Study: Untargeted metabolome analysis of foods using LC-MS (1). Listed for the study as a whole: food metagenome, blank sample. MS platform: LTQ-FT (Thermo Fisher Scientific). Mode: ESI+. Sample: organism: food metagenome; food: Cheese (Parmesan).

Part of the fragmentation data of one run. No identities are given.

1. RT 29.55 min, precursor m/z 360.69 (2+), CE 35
```text
115.93=109
213.14=113
239.23=49
247.78=192
251.26=51
303.18=49
314.97=42
342.30=61
343.08=89
351.65=137
352.26=89
587.61=40
605.37=999
606.50=213
623.44=96
```

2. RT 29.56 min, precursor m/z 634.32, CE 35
```text
239.03=44
244.06=90
260.17=171
261.11=103
278.22=198
339.22=108
343.24=42
357.24=189
391.31=43
406.21=502
467.41=299
468.40=111
485.49=999
502.32=65
519.43=582
599.44=64
616.49=210
617.45=290
```

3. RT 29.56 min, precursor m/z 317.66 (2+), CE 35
```text
201.17=239
229.03=416
294.62=134
300.02=44
308.98=363
406.25=999
485.36=125
```

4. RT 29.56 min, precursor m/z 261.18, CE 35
```text
128.99=98
243.11=999
```

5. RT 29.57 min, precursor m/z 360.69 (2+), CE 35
```text
116.07=58
212.99=103
239.20=69
247.73=184
251.22=87
314.94=47
337.33=66
342.99=209
351.89=252
468.37=53
577.50=45
588.88=43
605.45=999
606.48=327
623.50=111
```

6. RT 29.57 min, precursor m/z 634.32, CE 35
```text
260.18=207
261.19=161
278.18=379
339.30=75
357.35=139
358.14=85
371.51=76
392.34=129
406.47=159
407.41=266
467.40=262
468.32=374
469.24=107
485.57=578
486.47=999
503.18=66
519.44=492
520.31=602
599.24=98
600.40=214
617.40=182
618.32=277
```

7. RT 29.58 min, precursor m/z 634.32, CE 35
```text
260.16=202
261.11=122
278.18=208
339.19=58
357.21=227
370.28=75
406.37=450
467.36=246
468.32=211
485.47=999
519.43=470
599.48=146
616.56=154
617.43=278
```

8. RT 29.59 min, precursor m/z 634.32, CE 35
```text
260.10=190
261.04=281
278.08=271
279.20=87
339.15=87
357.24=192
358.31=131
370.52=97
389.26=113
406.27=450
407.29=339
467.43=211
468.43=451
469.39=159
485.36=892
486.44=999
519.37=622
520.31=626
599.26=90
600.60=100
617.31=460
618.30=501
```

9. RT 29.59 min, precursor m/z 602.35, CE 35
```text
226.13=154
244.11=315
297.28=82
312.19=111
313.49=98
325.13=164
343.19=301
357.30=93
358.37=134
375.26=312
408.11=89
435.49=94
443.11=115
453.34=862
454.33=179
471.33=511
489.47=82
548.32=201
566.45=152
567.32=235
584.41=391
585.40=999
```

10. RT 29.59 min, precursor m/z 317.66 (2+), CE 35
```text
201.14=232
229.02=525
230.12=53
270.85=47
294.71=113
295.38=69
308.97=324
406.25=999
407.29=213
485.40=114
```

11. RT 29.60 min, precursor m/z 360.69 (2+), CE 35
```text
115.94=65
213.09=79
239.27=50
247.76=183
251.11=87
289.35=41
303.35=142
315.03=55
337.27=70
342.63=107
343.28=78
351.69=142
352.38=45
605.40=999
606.56=229
623.46=133
```

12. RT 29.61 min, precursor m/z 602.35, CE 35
```text
226.03=313
243.17=169
244.10=315
325.30=433
343.16=392
357.28=189
375.08=305
408.33=186
411.36=142
426.36=214
435.49=180
436.34=310
443.26=172
453.16=564
454.33=489
457.20=164
471.35=676
474.29=279
489.34=402
567.48=213
584.41=999
585.46=621
```

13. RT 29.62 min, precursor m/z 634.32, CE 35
```text
201.16=61
244.19=94
260.30=160
261.96=87
278.06=210
279.19=64
339.29=60
357.06=78
358.25=85
406.39=294
407.40=184
467.46=103
468.32=266
469.48=87
485.38=502
486.42=999
487.55=65
519.29=320
520.39=367
600.62=76
617.40=86
618.38=348
```

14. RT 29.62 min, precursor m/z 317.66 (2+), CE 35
```text
201.07=282
229.02=559
270.68=41
294.83=188
300.30=49
308.99=317
309.75=45
406.30=999
407.41=180
485.36=121
```

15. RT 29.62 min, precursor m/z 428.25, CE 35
```text
244.20=999
```

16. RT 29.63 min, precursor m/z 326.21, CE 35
```text
183.02=152
211.01=999
213.07=390
```

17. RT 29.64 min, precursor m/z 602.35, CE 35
```text
198.88=176
226.06=299
244.13=330
297.35=126
324.23=116
325.36=438
343.28=208
357.33=202
374.58=146
375.20=211
411.33=215
436.21=237
443.41=142
453.31=447
454.34=617
456.35=138
471.30=669
489.42=517
565.94=165
567.02=191
584.42=593
585.50=999
```

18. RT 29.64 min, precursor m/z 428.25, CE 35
```text
244.11=999
```

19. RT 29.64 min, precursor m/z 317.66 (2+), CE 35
```text
201.15=253
228.98=620
230.03=85
270.89=41
294.84=166
300.25=81
308.91=306
309.71=70
406.25=999
407.32=225
485.32=110
```

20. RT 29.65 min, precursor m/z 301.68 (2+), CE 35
```text
131.99=50
269.91=56
278.59=98
283.38=45
284.16=89
292.93=999
375.24=69
471.35=518
```

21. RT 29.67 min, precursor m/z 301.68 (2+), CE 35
```text
228.09=75
270.10=72
278.75=49
284.12=164
292.96=999
293.72=106
375.21=44
471.30=756
585.31=47
```

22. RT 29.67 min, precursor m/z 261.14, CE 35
```text
244.07=999
```

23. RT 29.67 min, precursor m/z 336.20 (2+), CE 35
```text
300.12=67
327.83=999
372.33=99
```

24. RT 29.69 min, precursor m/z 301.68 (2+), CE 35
```text
278.60=81
283.31=45
284.19=97
292.95=999
375.14=45
471.39=453
```

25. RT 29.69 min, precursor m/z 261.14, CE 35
```text
244.08=999
```

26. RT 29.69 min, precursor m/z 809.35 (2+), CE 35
```text
274.23=159
454.16=43
499.26=49
518.40=182
566.42=110
574.48=48
582.90=192
597.25=335
657.23=68
663.76=999
664.38=293
665.03=61
670.54=490
671.53=112
873.56=557
874.64=171
1035.55=211
1036.60=100
1164.61=424
1326.49=418
1327.44=119
```

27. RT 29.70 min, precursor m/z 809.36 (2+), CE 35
```text
274.12=108
292.31=79
437.05=72
453.82=92
499.52=79
518.33=155
521.63=66
565.52=327
566.59=49
582.83=189
597.37=182
657.06=68
663.85=999
670.56=294
873.58=345
1035.52=49
1164.73=196
1326.66=185
```

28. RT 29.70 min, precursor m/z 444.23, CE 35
```text
229.15=999
229.91=104
244.23=728
261.85=47
329.34=84
401.51=43
434.96=99
```

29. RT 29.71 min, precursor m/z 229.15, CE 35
```text
86.03=999
118.01=60
185.02=406
213.09=373
```

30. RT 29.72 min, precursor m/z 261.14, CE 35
```text
244.11=999
```

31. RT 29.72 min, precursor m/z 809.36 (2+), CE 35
```text
274.06=240
292.00=155
437.36=269
499.16=100
518.36=50
520.54=49
565.91=202
582.78=62
597.40=488
646.54=78
655.05=49
656.64=72
662.26=42
663.77=999
666.22=43
670.58=428
849.62=62
873.44=440
874.11=127
1035.65=461
1164.63=218
1326.58=78
```

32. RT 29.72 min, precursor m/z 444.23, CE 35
```text
225.23=80
229.17=999
240.09=42
244.08=969
271.36=55
329.15=135
365.33=63
375.87=99
378.83=64
408.04=53
418.01=63
426.23=43
434.79=336
435.69=140
```

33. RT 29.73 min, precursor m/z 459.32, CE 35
```text
166.24=93
174.34=92
208.31=101
211.01=93
217.22=244
229.05=999
231.21=157
233.16=79
242.15=194
244.24=351
299.99=140
312.42=89
345.41=101
354.38=87
401.22=128
411.22=184
413.20=88
416.31=113
441.35=90
442.38=195
450.32=101
450.95=140
```

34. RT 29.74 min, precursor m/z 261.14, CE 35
```text
243.06=999
```

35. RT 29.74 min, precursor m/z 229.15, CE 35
```text
85.92=999
117.81=43
185.03=284
213.09=297
```

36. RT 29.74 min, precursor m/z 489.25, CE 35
```text
148.07=181
215.23=54
228.94=44
243.05=216
247.10=999
261.20=54
296.13=78
313.67=42
323.60=84
324.21=561
342.23=631
453.27=55
471.05=236
479.87=76
```

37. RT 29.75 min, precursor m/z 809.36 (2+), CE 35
```text
273.71=137
291.99=156
437.15=270
499.54=190
518.23=310
564.38=127
565.43=97
582.81=394
597.33=493
663.80=999
664.64=92
670.51=643
708.94=105
791.64=100
792.56=88
873.52=899
897.89=92
1035.57=389
1055.49=95
1164.51=351
1190.99=101
1326.65=568
```

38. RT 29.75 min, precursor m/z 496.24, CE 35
```text
227.10=53
342.28=103
381.17=999
```

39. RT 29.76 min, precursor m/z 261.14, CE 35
```text
243.12=999
```

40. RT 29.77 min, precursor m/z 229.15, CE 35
```text
85.91=999
118.01=65
185.03=277
213.00=374
```

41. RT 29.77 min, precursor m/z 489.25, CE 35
```text
147.98=201
215.12=73
229.21=134
243.09=156
247.18=999
295.94=163
324.15=528
342.15=937
471.15=190
479.89=83
```

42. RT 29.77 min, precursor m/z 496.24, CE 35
```text
342.26=112
381.23=999
478.38=43
```

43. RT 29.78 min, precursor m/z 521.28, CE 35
```text
243.12=325
261.03=999
318.36=86
356.26=97
394.13=46
467.27=69
491.65=46
503.21=98
504.67=42
```

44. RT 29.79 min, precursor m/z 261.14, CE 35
```text
243.07=999
```

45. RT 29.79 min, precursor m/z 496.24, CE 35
```text
227.14=48
342.22=81
353.24=42
381.22=999
```

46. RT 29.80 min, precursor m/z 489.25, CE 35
```text
147.96=158
224.95=51
229.14=155
243.06=280
247.14=999
260.90=60
296.16=149
297.26=44
324.20=456
342.04=806
374.53=70
453.37=96
471.19=300
```

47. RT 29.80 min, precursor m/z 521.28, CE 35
```text
243.16=452
261.13=999
336.15=70
356.46=102
438.44=56
455.51=248
475.07=58
503.38=222
```

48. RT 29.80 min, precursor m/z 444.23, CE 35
```text
216.03=59
229.17=999
232.23=80
244.15=522
329.21=101
356.82=65
380.14=52
391.43=91
392.23=80
426.19=76
434.48=483
435.28=124
```

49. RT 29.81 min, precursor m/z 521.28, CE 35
```text
203.13=58
222.21=126
242.94=652
261.05=999
261.66=119
294.05=46
318.06=328
322.24=166
336.23=71
356.26=228
357.45=95
390.41=100
405.42=115
406.38=51
445.51=138
463.48=111
475.36=77
485.56=173
502.92=605
503.79=178
512.28=49
```

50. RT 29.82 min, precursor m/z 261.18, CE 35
```text
243.10=999
```

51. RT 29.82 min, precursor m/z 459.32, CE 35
```text
217.05=472
229.28=876
230.30=417
231.34=345
243.16=265
244.32=314
245.15=235
258.51=244
272.31=212
309.42=264
327.04=342
328.22=508
342.81=147
353.10=133
397.37=156
399.23=331
423.34=169
429.11=149
438.48=142
441.29=595
443.02=999
450.09=688
```

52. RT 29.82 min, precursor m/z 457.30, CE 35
```text
229.08=999
230.06=59
231.08=131
243.04=50
271.24=124
291.15=46
312.30=46
339.03=41
342.41=44
411.31=52
436.35=62
439.28=225
448.27=226
```

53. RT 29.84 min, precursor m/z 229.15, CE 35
```text
69.92=170
85.87=42
115.98=999
183.09=286
211.07=80
```

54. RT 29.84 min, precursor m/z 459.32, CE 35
```text
208.55=614
229.35=690
231.34=999
240.69=193
```

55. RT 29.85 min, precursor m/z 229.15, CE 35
```text
69.96=257
70.91=146
86.07=45
87.04=41
115.93=999
117.00=801
182.98=92
184.04=548
198.09=300
212.15=148
```

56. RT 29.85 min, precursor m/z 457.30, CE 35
```text
187.14=42
229.19=999
231.12=50
244.42=77
286.20=48
292.29=42
344.15=41
418.73=61
437.58=57
439.38=176
448.56=58
```

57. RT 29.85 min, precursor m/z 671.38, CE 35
```text
208.12=74
226.42=145
244.09=185
255.04=76
272.32=126
273.17=120
300.19=483
310.10=100
354.46=285
355.33=479
368.61=86
372.45=147
373.28=100
411.35=580
428.23=999
429.27=476
567.04=101
634.15=94
637.71=165
653.14=79
654.47=286
655.40=113
```

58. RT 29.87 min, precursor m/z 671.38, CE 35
```text
208.18=89
226.12=87
244.26=276
255.29=82
272.06=370
273.24=125
280.17=117
282.85=97
300.10=343
317.30=121
354.32=260
355.35=999
356.21=97
372.39=136
411.31=98
428.40=707
429.26=370
517.90=154
566.95=125
636.50=95
654.41=414
655.50=352
```

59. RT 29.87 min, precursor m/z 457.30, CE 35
```text
229.16=999
231.21=210
244.17=41
310.21=67
337.84=63
365.45=240
408.76=70
426.38=45
439.20=102
440.26=53
```

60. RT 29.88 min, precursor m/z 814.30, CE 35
```text
318.04=147
350.35=81
405.41=158
411.97=57
496.19=64
521.36=72
600.29=236
713.42=159
715.50=77
742.23=73
795.94=999
796.79=135
```

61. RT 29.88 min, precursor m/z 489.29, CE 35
```text
147.96=124
215.09=54
229.20=309
243.07=201
247.13=999
261.18=59
296.13=141
324.05=566
342.05=685
453.26=62
471.06=320
472.22=70
```

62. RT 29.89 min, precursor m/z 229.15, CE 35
```text
69.93=181
85.95=54
115.92=999
183.02=238
211.10=66
```

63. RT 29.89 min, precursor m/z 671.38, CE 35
```text
208.20=44
244.14=106
255.21=176
272.16=263
300.03=324
354.31=418
355.36=401
372.35=242
411.19=260
428.34=999
636.45=94
653.65=71
654.35=274
```
